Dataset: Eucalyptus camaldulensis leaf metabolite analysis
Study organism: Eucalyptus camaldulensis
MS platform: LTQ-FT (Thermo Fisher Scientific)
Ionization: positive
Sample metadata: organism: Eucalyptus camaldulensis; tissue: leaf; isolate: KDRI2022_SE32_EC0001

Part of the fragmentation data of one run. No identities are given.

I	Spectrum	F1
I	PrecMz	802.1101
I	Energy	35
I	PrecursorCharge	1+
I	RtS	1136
277.0874 100%
303.0517 66%
766.7968 57%
465.0328 42%
320.9752 17%
784.8830 14%
784.0900 14%
483.0574 11%
447.0129 10%
259.0974 10%
$$$$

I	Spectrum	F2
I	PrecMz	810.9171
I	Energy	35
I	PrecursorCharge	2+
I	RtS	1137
736.5562 100%
679.7976 30%
680.4912 26%
1164.5061 18%
722.6224 17%
787.8295 12%
1165.5583 10%
788.6214 10%
665.8910 9%
1065.4822 8%
$$$$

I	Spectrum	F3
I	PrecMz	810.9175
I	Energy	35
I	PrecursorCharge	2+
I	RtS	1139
736.5622 100%
680.1038 58%
1164.5350 18%
666.0623 14%
787.8149 12%
737.4081 11%
1165.5292 10%
1221.5905 9%
788.5585 9%
793.1679 8%
$$$$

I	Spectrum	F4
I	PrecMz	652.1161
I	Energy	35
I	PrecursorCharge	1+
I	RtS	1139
634.4129 100%
620.4068 45%
624.9626 39%
440.2536 38%
633.3973 38%
490.1558 36%
413.3479 35%
474.3726 35%
635.3404 29%
520.2678 27%
$$$$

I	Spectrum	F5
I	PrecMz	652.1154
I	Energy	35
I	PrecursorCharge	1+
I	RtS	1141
633.9935 100%
616.6802 76%
440.1849 75%
570.5895 64%
606.1976 50%
477.7184 48%
625.3897 44%
620.3383 39%
408.0051 35%
634.9227 30%
$$$$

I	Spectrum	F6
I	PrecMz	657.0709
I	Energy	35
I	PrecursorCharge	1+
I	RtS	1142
639.0798 100%
487.0843 46%
337.0937 40%
445.1428 35%
361.1332 24%
613.1248 10%
325.0840 9%
469.1440 8%
505.1633 8%
403.1228 8%
$$$$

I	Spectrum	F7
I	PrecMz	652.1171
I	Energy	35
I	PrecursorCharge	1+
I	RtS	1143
634.2307 100%
633.2863 75%
440.0823 72%
570.5844 62%
321.0101 57%
561.5919 51%
625.3101 49%
315.1574 42%
303.0090 37%
489.3219 37%
$$$$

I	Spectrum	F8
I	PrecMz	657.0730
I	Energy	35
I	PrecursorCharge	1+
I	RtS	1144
639.0634 100%
337.1444 50%
487.0657 49%
445.1146 47%
361.0916 29%
343.1207 10%
403.1191 10%
469.0817 9%
613.0922 9%
319.1860 8%
$$$$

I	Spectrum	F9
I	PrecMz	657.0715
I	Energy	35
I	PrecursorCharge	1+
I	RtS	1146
639.0403 100%
337.0913 55%
487.0765 50%
445.0092 36%
361.0839 31%
403.1006 12%
343.0237 12%
612.9814 11%
469.0347 10%
325.0662 9%
$$$$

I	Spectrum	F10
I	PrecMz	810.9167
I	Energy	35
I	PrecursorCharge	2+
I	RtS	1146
736.5797 100%
679.8614 33%
680.4887 22%
788.0789 20%
1164.4999 17%
722.6102 14%
666.0753 14%
1165.5256 10%
793.1616 8%
1065.5031 8%
$$$$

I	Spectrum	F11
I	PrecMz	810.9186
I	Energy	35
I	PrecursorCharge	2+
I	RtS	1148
736.5558 100%
679.8772 32%
680.4841 22%
666.0928 16%
1164.5128 16%
722.5646 13%
787.8903 10%
788.5026 9%
1165.5728 8%
1221.5717 8%
$$$$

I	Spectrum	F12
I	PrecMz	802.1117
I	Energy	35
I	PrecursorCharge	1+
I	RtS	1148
277.0806 100%
303.0479 66%
766.7590 55%
464.9859 43%
320.8940 21%
784.1929 16%
785.0577 16%
259.1588 13%
482.9882 12%
446.9630 10%
$$$$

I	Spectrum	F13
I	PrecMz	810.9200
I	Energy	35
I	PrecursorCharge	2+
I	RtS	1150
736.5656 100%
679.8210 28%
680.4562 23%
1164.5640 16%
666.0948 12%
787.8860 11%
1165.5063 9%
737.4536 8%
793.5132 8%
1065.4521 8%
$$$$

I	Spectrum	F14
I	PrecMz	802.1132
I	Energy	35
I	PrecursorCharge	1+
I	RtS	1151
277.0568 100%
303.0485 65%
766.8206 58%
465.0065 40%
784.8301 19%
321.1159 16%
259.1554 11%
483.0654 11%
783.9651 11%
446.9594 10%
$$$$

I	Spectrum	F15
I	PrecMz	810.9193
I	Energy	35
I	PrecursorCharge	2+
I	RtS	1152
736.3690 100%
737.0037 68%
679.8151 51%
680.4673 40%
788.0759 29%
1164.5309 28%
722.6524 23%
665.8702 14%
1165.5342 14%
793.2327 13%
$$$$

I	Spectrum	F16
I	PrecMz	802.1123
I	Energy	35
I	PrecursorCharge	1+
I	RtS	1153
277.0696 100%
303.1330 66%
766.7747 57%
464.9539 41%
784.9467 21%
321.0427 21%
259.1605 12%
783.9626 11%
483.0131 10%
447.0445 9%
$$$$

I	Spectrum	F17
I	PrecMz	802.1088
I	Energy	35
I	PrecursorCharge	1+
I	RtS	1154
277.0737 100%
303.0586 63%
766.7765 55%
464.9805 40%
320.9190 19%
785.0070 17%
784.0921 13%
483.0682 12%
259.0745 11%
447.0404 8%
$$$$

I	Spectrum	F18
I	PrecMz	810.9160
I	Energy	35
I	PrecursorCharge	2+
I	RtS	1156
736.5683 100%
680.0262 50%
1164.5281 16%
737.4409 14%
1165.5421 11%
788.6046 11%
787.8765 10%
722.3925 9%
723.0910 9%
665.8413 8%
$$$$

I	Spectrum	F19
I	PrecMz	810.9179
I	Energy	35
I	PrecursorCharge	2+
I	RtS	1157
736.5997 100%
680.0538 53%
1164.5216 19%
788.1127 17%
722.6464 15%
666.0917 13%
1165.5118 9%
793.1773 8%
1065.4675 8%
1221.5031 7%
$$$$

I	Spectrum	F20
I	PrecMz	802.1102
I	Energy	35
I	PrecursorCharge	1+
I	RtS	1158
277.0678 100%
303.0357 69%
766.7596 56%
464.9669 40%
784.8920 21%
320.9090 20%
483.1251 11%
447.0575 10%
784.0012 10%
259.0308 10%
$$$$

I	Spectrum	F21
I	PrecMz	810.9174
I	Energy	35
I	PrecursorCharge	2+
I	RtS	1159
736.3164 100%
680.0578 95%
736.9869 89%
1164.5048 30%
666.0814 26%
722.5759 24%
787.9578 20%
1165.5559 19%
793.2042 16%
788.6004 14%
$$$$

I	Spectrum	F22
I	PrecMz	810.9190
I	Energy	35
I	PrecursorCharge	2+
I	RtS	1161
736.5623 100%
680.0502 54%
788.0959 18%
1164.5063 17%
793.1957 9%
1165.5302 9%
722.3814 9%
665.8672 8%
666.5182 7%
1065.5131 7%
$$$$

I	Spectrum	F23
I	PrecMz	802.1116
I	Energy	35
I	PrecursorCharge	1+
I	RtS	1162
277.1637 100%
303.0571 70%
766.7521 59%
465.1120 38%
320.8633 21%
784.2181 16%
784.9647 16%
483.0324 13%
259.1247 11%
447.0788 10%
$$$$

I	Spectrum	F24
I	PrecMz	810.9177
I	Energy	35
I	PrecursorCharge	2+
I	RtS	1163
736.3452 100%
680.0425 88%
737.0139 76%
1164.5198 30%
666.0825 24%
787.9045 22%
722.4162 16%
1165.5779 15%
793.5123 14%
723.1008 14%
$$$$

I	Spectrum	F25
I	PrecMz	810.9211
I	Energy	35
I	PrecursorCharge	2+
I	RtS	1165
736.3651 100%
737.0113 75%
679.8704 57%
680.5239 36%
1164.4865 28%
666.0730 21%
787.8482 18%
788.5876 16%
722.4503 15%
1165.5551 14%
$$$$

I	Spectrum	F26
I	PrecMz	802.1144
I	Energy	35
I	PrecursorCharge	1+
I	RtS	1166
277.0558 100%
303.0435 65%
766.8476 57%
465.0332 45%
320.9512 22%
784.9110 16%
784.0952 15%
483.0221 12%
259.1339 11%
446.9803 10%
$$$$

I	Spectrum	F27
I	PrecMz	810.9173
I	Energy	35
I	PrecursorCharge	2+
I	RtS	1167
736.5948 100%
680.0757 51%
788.1396 19%
1164.5242 17%
666.1102 14%
722.6458 14%
1165.5508 9%
1065.4700 8%
737.4720 8%
1221.5862 7%
$$$$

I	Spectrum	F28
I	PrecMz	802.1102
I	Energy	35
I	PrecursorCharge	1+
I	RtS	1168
277.0661 100%
303.0608 68%
766.7889 60%
465.0635 40%
785.0015 19%
321.1173 18%
784.0646 15%
259.1058 11%
483.0621 11%
447.0450 10%
$$$$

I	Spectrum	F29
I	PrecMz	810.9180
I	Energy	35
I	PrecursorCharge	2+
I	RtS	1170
736.3271 100%
680.0391 95%
736.9671 94%
1164.5161 32%
666.0700 25%
1165.5558 19%
787.8578 18%
793.1945 17%
722.3470 17%
1065.5129 16%
$$$$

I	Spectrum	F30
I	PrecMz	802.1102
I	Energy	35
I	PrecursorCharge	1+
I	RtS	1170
277.1274 100%
303.0216 62%
766.8167 55%
464.9713 42%
784.9454 22%
321.0894 17%
784.0224 13%
259.1382 12%
483.0042 12%
446.9310 9%
$$$$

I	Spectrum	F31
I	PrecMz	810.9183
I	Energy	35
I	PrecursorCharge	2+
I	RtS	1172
736.5872 100%
680.0539 53%
1164.4874 17%
787.8759 12%
665.8688 9%
1165.5588 9%
788.5358 9%
793.1860 8%
737.4570 8%
722.4185 8%
$$$$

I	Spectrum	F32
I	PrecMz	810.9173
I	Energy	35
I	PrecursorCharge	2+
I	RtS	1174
736.5746 100%
680.0728 51%
788.1158 18%
1164.5087 17%
1165.5072 10%
793.1434 9%
665.8940 9%
1065.4976 8%
722.3857 8%
737.4594 8%
$$$$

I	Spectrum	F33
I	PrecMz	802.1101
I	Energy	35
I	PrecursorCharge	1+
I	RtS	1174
277.0627 100%
303.0529 63%
766.7833 53%
464.9576 42%
784.9272 20%
321.0170 18%
259.0641 11%
783.9953 11%
483.0357 11%
447.0875 9%
$$$$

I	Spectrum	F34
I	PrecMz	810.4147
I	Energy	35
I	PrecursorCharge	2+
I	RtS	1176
736.5633 100%
679.8046 28%
680.4665 25%
1164.5101 18%
788.1528 17%
722.5625 13%
737.4357 11%
1165.5322 10%
665.8730 9%
793.1891 9%
$$$$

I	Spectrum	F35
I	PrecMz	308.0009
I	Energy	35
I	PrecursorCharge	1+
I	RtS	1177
279.9881 100%
244.0679 84%
265.9408 54%
201.9767 29%
245.0507 15%
209.1497 9%
175.0719 8%
208.0803 8%
180.1576 4%
238.0656 3%
$$$$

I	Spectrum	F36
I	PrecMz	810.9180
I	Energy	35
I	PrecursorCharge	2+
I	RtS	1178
736.5623 100%
679.8189 31%
680.4488 25%
788.1184 18%
1164.4812 18%
722.6735 13%
1165.5126 11%
737.4414 8%
1065.4799 8%
666.4981 8%
$$$$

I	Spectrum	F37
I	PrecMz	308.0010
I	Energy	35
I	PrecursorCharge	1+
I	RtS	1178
280.0052 100%
244.0342 91%
266.0224 51%
202.0594 28%
245.0649 12%
209.1296 10%
174.9852 8%
208.0690 8%
180.0935 4%
237.9000 3%
$$$$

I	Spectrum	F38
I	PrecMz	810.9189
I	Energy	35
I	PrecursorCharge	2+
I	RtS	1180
736.5626 100%
680.0406 53%
1164.5078 16%
722.6247 16%
666.0817 13%
787.8913 10%
788.6197 10%
737.4405 9%
1065.4950 9%
1165.5542 8%
$$$$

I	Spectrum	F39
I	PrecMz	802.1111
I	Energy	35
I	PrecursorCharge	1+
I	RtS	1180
277.0699 100%
303.0495 63%
766.7633 53%
465.0831 37%
784.9142 18%
321.0319 16%
784.1328 15%
483.1676 11%
259.0930 9%
446.9686 8%
$$$$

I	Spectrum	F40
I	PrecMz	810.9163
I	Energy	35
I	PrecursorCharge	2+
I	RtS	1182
736.5825 100%
680.0535 52%
1164.4907 17%
788.0970 17%
722.6456 16%
666.0659 14%
1165.5729 8%
793.5851 8%
1065.5022 8%
1221.5728 7%
$$$$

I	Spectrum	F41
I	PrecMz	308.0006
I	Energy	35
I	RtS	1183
280.0208 100%
244.0732 85%
265.9590 50%
201.9849 28%
245.0556 12%
209.1869 10%
174.9738 8%
208.0893 7%
180.0401 4%
237.9615 3%
$$$$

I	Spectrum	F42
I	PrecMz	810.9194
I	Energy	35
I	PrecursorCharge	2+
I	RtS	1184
736.2900 100%
736.9836 95%
680.0559 89%
1164.4905 32%
788.1098 32%
722.5977 27%
666.1108 24%
1165.5652 17%
1065.4607 15%
680.8925 12%
$$$$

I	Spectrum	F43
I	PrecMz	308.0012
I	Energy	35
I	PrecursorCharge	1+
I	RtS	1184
280.0001 100%
244.0290 85%
265.9499 50%
202.0002 30%
245.0566 13%
209.0575 9%
175.0379 9%
208.1011 6%
237.9375 3%
180.1333 3%
$$$$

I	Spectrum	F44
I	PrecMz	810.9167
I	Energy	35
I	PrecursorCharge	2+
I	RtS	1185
736.5701 100%
680.0689 52%
788.1274 20%
1164.5477 19%
737.4290 11%
722.3849 10%
1065.4871 9%
1165.5559 9%
665.8453 9%
793.2150 8%
$$$$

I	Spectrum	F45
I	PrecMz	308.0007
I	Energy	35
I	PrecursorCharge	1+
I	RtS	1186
280.0119 100%
244.0629 88%
265.9664 53%
201.9951 29%
245.0645 12%
209.0819 10%
174.9949 8%
208.0930 7%
237.9783 4%
180.1394 3%
$$$$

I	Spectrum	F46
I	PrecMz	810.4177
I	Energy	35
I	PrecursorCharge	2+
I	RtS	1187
736.5838 100%
680.0593 51%
1164.5146 19%
788.1473 19%
722.6058 14%
1165.5898 10%
665.9088 8%
1065.4683 8%
1221.5669 8%
737.4444 8%
$$$$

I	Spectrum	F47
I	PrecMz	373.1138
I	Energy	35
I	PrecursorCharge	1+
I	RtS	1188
355.0616 100%
337.1080 55%
235.1019 49%
319.0977 42%
253.0103 33%
277.1124 18%
217.0009 18%
259.1052 12%
307.1173 11%
301.1023 6%
$$$$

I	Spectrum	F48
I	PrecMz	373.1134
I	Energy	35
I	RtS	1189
355.0631 100%
337.0767 50%
235.1578 44%
319.0768 41%
253.0256 30%
217.0556 19%
277.0631 17%
259.1636 13%
307.0337 11%
289.0809 5%
$$$$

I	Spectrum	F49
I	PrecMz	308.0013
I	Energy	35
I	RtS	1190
280.0065 100%
244.0499 86%
265.9739 50%
202.0146 28%
245.0492 12%
209.0382 10%
175.0696 8%
208.0123 7%
238.0261 3%
180.1436 3%
$$$$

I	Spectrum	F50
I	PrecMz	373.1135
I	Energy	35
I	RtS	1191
355.0444 100%
337.0655 55%
235.0801 48%
319.0533 43%
253.0624 34%
217.0771 18%
277.1312 18%
259.1532 14%
307.0421 10%
301.1522 6%
$$$$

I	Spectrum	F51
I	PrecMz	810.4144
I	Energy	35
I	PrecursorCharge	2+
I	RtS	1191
736.5964 100%
680.4962 30%
679.8411 30%
1164.4934 18%
722.6821 15%
787.8819 13%
666.0704 13%
793.6177 11%
788.6535 10%
1165.5017 10%
$$$$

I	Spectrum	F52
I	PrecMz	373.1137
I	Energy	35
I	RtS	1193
355.0497 100%
337.1237 50%
235.1079 43%
319.1119 38%
253.0405 32%
217.0638 16%
277.0669 15%
259.0687 11%
306.9978 9%
301.0491 5%
$$$$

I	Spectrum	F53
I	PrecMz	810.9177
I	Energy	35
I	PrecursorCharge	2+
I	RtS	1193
736.5974 100%
679.8226 32%
680.4368 28%
788.0953 19%
1164.5177 18%
1165.5026 9%
793.1842 9%
737.4689 8%
665.8428 8%
723.0389 8%
$$$$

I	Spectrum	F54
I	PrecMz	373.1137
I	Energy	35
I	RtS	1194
355.0397 100%
337.0665 46%
235.0781 44%
319.0361 40%
253.1207 33%
217.0667 17%
277.1751 15%
259.1474 11%
307.1040 9%
301.1204 4%
$$$$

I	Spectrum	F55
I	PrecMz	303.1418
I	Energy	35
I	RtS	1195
285.0663 100%
275.1454 37%
271.2480 30%
185.0374 24%
141.1035 21%
294.2358 20%
257.1202 19%
259.0605 18%
286.0614 17%
245.1205 15%
$$$$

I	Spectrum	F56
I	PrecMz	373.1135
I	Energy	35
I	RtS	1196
355.0333 100%
337.0990 50%
235.0944 43%
319.1040 41%
253.0614 33%
217.1085 16%
277.0846 16%
259.1722 12%
306.9744 8%
301.1132 4%
$$$$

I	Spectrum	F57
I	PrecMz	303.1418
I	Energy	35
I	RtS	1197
285.0305 100%
275.1130 26%
271.1750 23%
185.0572 20%
285.9269 18%
294.0890 8%
243.2104 8%
141.1719 8%
258.7823 6%
240.9089 5%
$$$$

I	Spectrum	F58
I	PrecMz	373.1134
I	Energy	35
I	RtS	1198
355.0451 100%
337.0458 53%
235.0507 46%
319.0446 43%
253.0660 33%
217.0637 18%
277.0573 17%
259.0703 13%
307.0817 10%
301.1674 5%
$$$$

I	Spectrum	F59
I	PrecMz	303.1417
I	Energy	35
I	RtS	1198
285.1221 100%
185.1012 30%
275.0476 26%
271.2380 20%
141.0387 14%
259.0804 11%
201.1621 8%
286.1390 8%
213.2115 8%
243.0544 7%
$$$$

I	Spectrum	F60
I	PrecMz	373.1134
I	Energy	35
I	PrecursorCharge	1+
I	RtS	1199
355.0279 100%
337.1422 54%
235.0645 48%
319.0812 41%
253.0575 35%
217.0802 18%
277.0600 17%
259.0719 13%
307.0080 9%
301.1479 5%
$$$$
